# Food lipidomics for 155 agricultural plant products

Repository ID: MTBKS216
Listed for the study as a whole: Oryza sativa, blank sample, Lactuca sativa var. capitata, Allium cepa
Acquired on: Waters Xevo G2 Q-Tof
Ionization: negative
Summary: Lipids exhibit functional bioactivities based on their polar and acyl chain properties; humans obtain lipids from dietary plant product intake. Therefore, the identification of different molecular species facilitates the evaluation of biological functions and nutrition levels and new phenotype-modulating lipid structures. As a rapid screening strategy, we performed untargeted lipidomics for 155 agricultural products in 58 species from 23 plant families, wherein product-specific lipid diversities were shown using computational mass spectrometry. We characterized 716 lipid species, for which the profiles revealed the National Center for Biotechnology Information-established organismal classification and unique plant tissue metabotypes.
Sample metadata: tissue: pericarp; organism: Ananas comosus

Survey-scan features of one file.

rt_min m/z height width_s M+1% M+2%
1.11 219.844 4.5e2 2 - -
1.11 223.897 2.6e2 3 - -
1.12 195.812 2.9e2 3 - -
1.12 221.845 2.0e2 2 - -
1.13 144.881 2.9e2 6 - -
1.13 257.876 3.5e2 5 - -
1.13 337.054 6.3e2 11 - -
1.13 144.877 2.8e2 3 - -
1.13 324.714 2.7e2 2 - -
1.15 257.824 4.5e2 2 - -
1.15 134.020 2.2e2 2 - -
1.15 223.897 6.1e2 1 - -
1.15 215.938 2.4e2 1 - -
1.15 133.043 2.1e2 3 - -
1.16 109.037 6.4e2 1 - -
1.16 177.910 4.4e2 5 - -
1.16 163.030 2.6e2 2 - -
1.16 963.503 4.6e2 3 - -
1.16 133.923 2.5e2 2 - -
1.17 191.020 8.1e2 6 - -
1.17 195.810 4.0e2 2 - -
1.18 197.805 5.3e2 2 - -
1.18 109.045 4.9e2 2 - -
1.18 224.906 2.4e2 2 - -
1.18 173.008 7.8e2 7 - -
1.18 142.884 2.4e2 4 - -
1.19 134.039 4.1e2 2 - -
1.19 222.909 4.0e2 3 - -
1.20 179.907 4.4e2 2 - -
1.20 177.913 7.0e2 9 - -
1.20 197.813 5.7e2 2 - -
1.20 221.839 3.2e2 3 - -
1.20 182.835 6.7e2 2 - -
1.20 257.818 4.1e2 3 - -
1.20 318.711 2.7e2 2 - -
1.21 279.909 2.3e2 2 - -
1.22 158.975 4.7e2 2 - -
1.22 107.028 4.2e2 2 - -
1.23 219.845 2.7e2 2 - -
1.23 142.880 2.0e2 3 - -
1.23 136.053 2.7e2 2 - -
1.23 199.943 2.4e2 2 - -
1.23 322.719 6.4e2 2 - -
1.24 225.954 2.6e2 2 - -
1.24 144.925 2.1e2 2 - -
1.25 135.019 2.2e2 3 - -
1.25 134.016 4.1e2 2 - -
1.25 222.904 3.0e2 2 - -
1.26 111.008 7.1e2 1 - -
1.26 142.883 2.7e2 4 - -
1.27 219.847 7.2e2 4 - -
1.27 221.841 4.8e2 3 - -
1.27 191.018 6.3e2 3 - -
1.28 164.839 3.5e2 1 - -
1.28 311.167 5.2e2 6 - -
1.28 199.805 3.7e2 1 - -
1.28 222.913 3.6e2 6 - -
1.28 215.936 3.2e2 4 - -
1.28 154.996 2.8e2 2 - -
1.28 187.944 2.5e2 2 - -
1.29 162.841 2.5e2 1 - -
1.30 100.933 6.0e2 2 - -
1.30 514.355 5.8e2 2 - -
1.30 148.051 2.2e2 2 - -
1.31 257.876 4.1e2 3 - -
1.31 142.879 2.6e2 2 - -
1.32 134.033 3.4e2 3 - -
1.33 257.817 3.7e2 2 - -
1.33 221.845 3.0e2 2 - -
1.33 183.945 2.1e2 3 - -
1.33 179.913 2.1e2 3 - -
1.33 331.950 8.3e2 7 - -
1.33 223.899 4.6e2 7 - -
1.34 191.019 7.5e2 3 - -
1.34 337.055 6.7e2 3 - -
1.34 177.911 6.4e2 1 - -
1.34 197.809 6.3e2 3 - -
1.34 261.890 4.4e2 1 - -
1.34 121.040 2.2e2 2 - -
1.35 322.711 8.1e2 3 - -
1.35 134.018 2.9e2 2 - -
1.35 222.907 3.6e2 3 - -
1.36 173.011 8.3e2 5 - -
1.36 318.719 2.8e2 3 - -
1.36 219.844 7.0e2 2 - -
1.36 320.714 5.7e2 3 - -
1.36 221.906 7.6e2 2 - -
1.37 221.843 5.1e2 2 - -
1.38 331.944 7.4e2 3 - -
1.39 195.810 3.8e2 4 - -
1.39 144.021 2.6e2 2 - -
1.39 933.480 2.3e2 2 - -
1.39 173.007 6.7e2 3 - -
1.39 257.883 4.2e2 2 - -
1.39 197.806 3.7e2 2 - -
1.39 158.974 2.6e2 2 - -
1.39 318.709 2.4e2 3 - -
1.40 199.803 2.6e2 2 - -
1.41 144.879 3.2e2 2 - -
1.42 158.974 3.5e2 2 - -
1.42 142.880 6.8e2 1 - -
1.43 337.054 7.8e2 4 - -
1.43 197.809 6.7e2 5 - -
1.43 221.840 4.5e2 4 - -
1.43 144.926 3.7e2 1 - -
1.43 148.049 2.4e2 2 - -
1.43 195.811 2.9e2 2 - -
1.43 107.028 2.8e2 3 - -
1.44 255.827 3.3e2 3 - -
1.44 257.819 3.3e2 2 - -
1.45 322.723 4.3e2 2 - -
1.45 144.921 4.0e2 1 - -
1.45 219.847 7.1e2 9 - -
1.45 111.011 3.6e2 2 - -
1.46 324.711 5.2e2 3 - -
1.46 318.724 2.3e2 2 - -
1.47 111.007 6.1e2 4 - -
1.47 177.915 4.8e2 3 - -
1.47 257.882 8.3e2 2 - -
1.47 221.907 7.6e2 2 - -
1.47 106.041 2.1e2 3 - -
1.48 255.825 2.6e2 2 - -
1.49 322.712 6.3e2 2 - -
1.49 160.837 2.9e2 2 - -
1.49 362.292 7.2e2 4 - -
1.50 647.310 3.9e2 2 - -
1.50 146.936 2.2e2 2 - -
1.50 227.939 2.1e2 2 - -
1.50 337.054 7.1e2 1 - -
1.51 320.718 6.8e2 8 - -
1.51 195.814 3.2e2 3 - -
1.51 257.815 2.5e2 3 - -
1.51 158.975 3.3e2 2 - -
1.51 222.910 2.3e2 2 - -
1.51 144.921 2.2e2 4 - -
1.52 197.809 6.3e2 1 - -
1.52 148.051 5.5e2 2 - -
1.52 127.956 2.9e2 2 - -
1.52 647.301 2.9e2 1 - -
1.52 162.842 2.5e2 4 - -
1.53 177.917 5.6e2 2 - -
1.54 559.305 3.0e2 5 - -
1.54 257.819 3.5e2 3 - -
1.56 177.910 7.8e2 5 - -
1.56 199.803 5.5e2 4 - -
1.56 179.914 2.5e2 2 - -
1.56 317.219 3.1e2 3 - -
1.57 331.942 4.5e2 2 - -
1.57 182.834 2.7e2 5 - -
1.57 121.039 2.6e2 2 - -
1.58 119.024 2.4e2 1 - -
1.58 197.807 5.1e2 3 - -
1.58 320.720 4.5e2 2 - -
1.58 144.883 3.8e2 4 - -
1.59 223.897 6.5e2 3 - -
1.59 512.347 4.3e2 4 - -
1.59 219.845 6.9e2 2 - -
1.59 142.880 2.7e2 3 - -
1.59 215.936 2.5e2 3 - -
1.59 257.878 2.0e2 2 - -
1.60 318.714 4.9e2 1 - -
1.61 154.998 2.8e2 2 - -
1.62 476.273 7.5e2 1 - -
1.62 195.809 7.3e2 7 - -
1.62 191.023 6.7e2 3 - -
1.62 320.715 6.7e2 2 - -
1.62 130.041 2.8e2 3 - -
1.63 472.351 3.2e2 1 - -
1.63 318.721 2.8e2 2 - -
1.63 476.284 3.8e2 2 - -
1.63 155.952 2.2e2 2 - -
1.64 259.814 6.6e2 1 - -
1.64 173.005 4.2e2 2 - -
1.64 471.353 4.0e2 1 - -
1.64 142.884 2.2e2 2 - -
1.64 187.937 2.2e2 2 - -
1.66 107.025 2.4e2 2 - -
1.66 199.804 3.9e2 3 - -
1.66 337.205 3.0e2 2 - -
1.67 144.924 2.6e2 4 - -
1.68 331.947 3.1e2 5 - -
1.69 337.052 7.6e2 3 - -
1.69 134.014 2.3e2 4 - -
1.69 261.893 2.2e2 2 - -
1.69 324.711 3.2e2 4 - -
1.70 322.719 7.8e2 2 - -
1.70 221.842 7.5e2 4 - -
1.70 144.880 2.6e2 3 - -
1.70 183.954 2.3e2 2 - -
1.70 173.010 6.5e2 5 - -
1.70 107.023 3.2e2 3 - -
1.71 199.805 3.3e2 2 - -
1.71 476.284 5.9e2 3 - -
1.72 255.824 3.4e2 2 - -
1.72 182.836 2.2e2 4 - -
1.73 136.048 4.0e2 2 - -
1.73 162.840 2.5e2 3 - -
1.73 261.888 4.0e2 2 - -
1.75 299.198 2.5e2 6 - -
1.75 197.811 6.3e2 3 - -
1.75 320.717 4.9e2 3 - -
1.75 322.718 6.2e2 4 - -
1.76 221.902 7.1e2 9 - -
1.76 106.041 3.7e2 6 - -
1.76 257.817 2.8e2 2 - -
1.76 324.715 2.2e2 5 - -
1.77 155.952 3.1e2 3 - -
1.77 99.928 2.3e2 3 - -
1.77 215.937 2.8e2 5 - -
1.78 134.036 2.2e2 2 - -
1.78 199.801 6.4e2 2 - -
1.78 191.018 5.1e2 5 - -
1.78 646.126 3.9e2 2 - -
1.78 107.025 2.5e2 3 - -
1.78 561.322 2.3e2 3 - -
1.79 130.041 2.6e2 3 - -
1.81 648.128 2.4e2 3 - -
1.82 608.327 2.2e2 4 - -
1.83 173.008 4.1e2 3 - -
1.83 199.808 3.2e2 5 - -
1.83 487.295 5.6e2 5 - -
1.83 134.897 2.8e2 3 - -
1.84 195.812 6.1e2 2 - -
1.85 187.943 3.0e2 1 - -
1.86 182.833 2.5e2 6 - -
1.86 322.711 7.7e2 3 - -
1.86 320.718 5.4e2 5 - -
1.86 299.861 5.2e2 2 - -
1.87 148.054 2.1e2 2 - -
1.88 469.332 8.3e2 3 - -
1.89 191.021 5.5e2 4 - -
1.89 199.806 6.0e2 3 - -
1.89 257.820 6.3e2 3 - -
1.89 144.881 5.7e2 4 - -
1.89 337.057 5.2e2 3 - -
1.89 160.844 2.3e2 2 - -
1.90 221.847 7.1e2 7 - -
1.90 255.823 5.7e2 2 - -
1.90 324.714 2.5e2 4 - -
1.91 261.892 3.6e2 3 - -
1.91 221.905 7.1e2 3 - -
1.92 136.054 2.5e2 4 - -
1.92 107.029 3.0e2 3 - -
1.93 134.033 3.7e2 2 - -
1.93 452.281 6.6e2 4 34 -
1.93 223.843 2.6e2 2 - -
1.94 162.841 2.5e2 4 - -
1.94 199.802 3.1e2 2 - -
1.94 223.899 2.6e2 2 - -
1.94 134.891 2.1e2 2 - -
1.95 144.925 4.3e2 3 - -
1.95 259.816 2.6e2 2 - -
1.95 133.922 6.0e2 2 - -
1.95 106.042 2.3e2 2 - -
1.95 224.912 2.0e2 1 - -
1.96 221.840 4.7e2 2 - -
1.96 160.845 4.6e2 2 - -
1.97 101.936 3.0e2 3 - -
1.97 107.026 2.1e2 2 - -
1.97 255.821 5.0e2 2 - -
1.97 299.201 2.4e2 3 - -
1.97 199.801 3.8e2 1 - -
1.98 197.809 8.2e2 10 - -
1.98 121.044 3.4e2 2 - -
1.98 337.058 6.3e2 2 - -
1.98 158.975 4.7e2 3 - -
1.99 452.280 4.2e2 1 - -
1.99 179.908 2.3e2 2 - -
2.00 199.807 5.5e2 8 - -
2.00 177.914 4.5e2 3 - -
2.00 320.721 5.8e2 3 - -
2.00 177.911 3.2e2 3 - -
2.01 191.021 7.6e2 2 - -
2.01 322.713 5.3e2 3 - -
2.02 195.812 8.4e2 4 - -
2.02 111.010 3.8e2 2 - -
2.02 263.890 3.0e2 1 - -
2.02 223.901 2.7e2 3 - -
2.02 173.011 7.3e2 2 - -
2.02 142.886 3.7e2 2 - -
2.03 144.923 3.4e2 3 - -
2.03 160.846 2.8e2 3 - -
2.04 324.715 3.6e2 2 - -
2.04 337.054 2.5e2 2 - -
2.04 130.040 2.4e2 1 - -
2.04 106.041 2.3e2 2 - -
2.04 162.843 2.0e2 2 - -
2.05 107.025 2.4e2 3 - -
2.05 162.837 2.3e2 3 - -
2.05 144.881 3.1e2 6 - -
2.05 160.841 3.0e2 6 - -
2.05 215.938 2.5e2 6 - -
2.05 331.947 2.3e2 2 - -
2.06 255.823 4.7e2 2 - -
2.06 318.722 3.3e2 2 - -
2.06 111.012 4.2e2 3 - -
2.07 111.006 5.1e2 2 - -
2.08 257.819 4.7e2 3 - -
2.08 194.901 3.5e2 1 - -
2.09 144.885 3.0e2 2 - -
2.09 142.884 2.9e2 3 - -
2.09 299.198 3.0e2 2 - -
2.09 430.619 2.6e2 3 - -
2.10 261.895 3.2e2 2 - -
2.10 121.042 2.4e2 9 - -
2.11 195.810 7.3e2 2 - -
2.11 118.925 3.8e2 2 - -
2.11 182.838 2.9e2 1 - -
2.11 485.254 8.4e2 2 45 -
2.11 160.847 2.2e2 2 - -
2.12 337.056 6.0e2 2 - -
2.12 148.053 2.2e2 2 - -
2.12 322.717 6.0e2 3 - -
2.12 299.202 2.7e2 3 - -
2.13 173.012 4.6e2 2 - -
2.13 107.026 3.2e2 3 - -
2.13 146.879 2.1e2 3 - -
2.13 320.718 4.2e2 3 - -
2.13 215.941 2.6e2 4 - -
2.14 318.718 2.4e2 3 - -
2.15 221.906 3.5e2 4 - -
2.15 324.712 3.1e2 2 - -
2.16 600.342 6.4e2 5 - -
2.16 199.808 3.9e2 4 - -
2.16 613.371 2.8e2 3 - -
2.17 698.393 6.6e2 6 45 -
2.17 662.333 5.9e2 7 - -
2.17 600.353 4.1e2 4 - -
2.17 144.882 4.1e2 3 - -
2.17 524.444 8.4e2 3 - -
2.17 698.384 5.2e2 5 57 -
2.17 1176.721 2.2e2 4 - -
2.18 678.361 4.4e2 5 - -
2.18 1175.741 3.5e2 4 - -
2.19 120.056 3.1e2 4 - -
2.23 255.826 5.1e2 3 - -
2.23 221.845 4.7e2 3 - -
2.23 601.336 3.9e2 4 - -
2.23 101.932 3.8e2 3 - -
2.24 255.822 7.4e2 4 - -
2.24 527.468 3.1e2 2 - -
2.24 162.841 2.9e2 9 - -
2.24 136.046 2.6e2 3 - -
2.24 173.012 6.7e2 3 - -
2.24 191.019 6.2e2 6 - -
2.24 663.337 3.0e2 1 - -
2.26 120.058 2.7e2 1 - -
2.26 322.712 3.9e2 4 - -
2.26 121.038 4.5e2 2 - -
2.26 144.928 2.7e2 4 - -
2.27 215.939 2.7e2 3 - -
2.27 111.011 4.1e2 5 - -
2.27 116.930 2.4e2 2 - -
2.28 299.204 2.8e2 2 - -
2.28 257.880 2.8e2 2 - -
2.29 109.039 7.8e2 2 - -
2.29 320.717 5.6e2 6 - -
2.29 136.049 4.2e2 3 - -
2.29 99.928 2.9e2 1 - -
2.29 221.841 5.3e2 1 - -
2.29 279.910 3.3e2 1 - -
2.30 550.345 3.6e2 4 - -
2.30 221.902 8.0e2 3 - -
2.30 144.877 2.4e2 2 - -
2.30 123.060 2.0e2 3 - -
2.31 195.814 7.6e2 2 - -
2.31 331.943 2.6e2 2 - -
2.31 225.797 5.3e2 1 - -
2.32 221.842 5.8e2 1 - -
2.33 591.257 7.5e2 3 - -
2.33 173.008 6.2e2 5 - -
2.33 134.898 5.8e2 2 - -
2.33 101.935 2.5e2 4 - -
2.33 257.817 7.1e2 2 - -
2.33 144.886 2.2e2 2 - -
2.33 148.053 2.2e2 1 - -
2.34 592.272 2.2e2 3 - -
2.34 144.925 3.0e2 5 - -
2.34 437.266 6.3e2 2 - -
2.35 199.807 7.5e2 4 - -
2.36 158.977 7.1e2 2 - -
2.36 299.206 2.5e2 2 - -
2.36 215.938 2.3e2 2 - -
2.36 255.232 3.1e2 2 - -
2.37 320.716 5.8e2 2 - -
2.37 257.883 2.8e2 1 - -
2.37 133.043 2.1e2 2 - -
2.38 221.902 6.3e2 3 - -
2.39 115.922 4.8e2 1 - -
2.39 142.884 2.8e2 2 - -
2.39 401.298 2.7e2 2 - -
2.39 201.803 2.7e2 3 - -
2.39 671.469 2.0e2 1 - -
2.40 220.847 2.3e2 2 - -
2.40 111.013 5.1e2 2 - -
2.41 299.200 2.6e2 2 - -
2.41 215.934 2.4e2 1 - -
2.42 130.041 2.1e2 3 - -
2.42 115.004 8.1e2 2 - -
2.42 101.933 3.3e2 2 - -
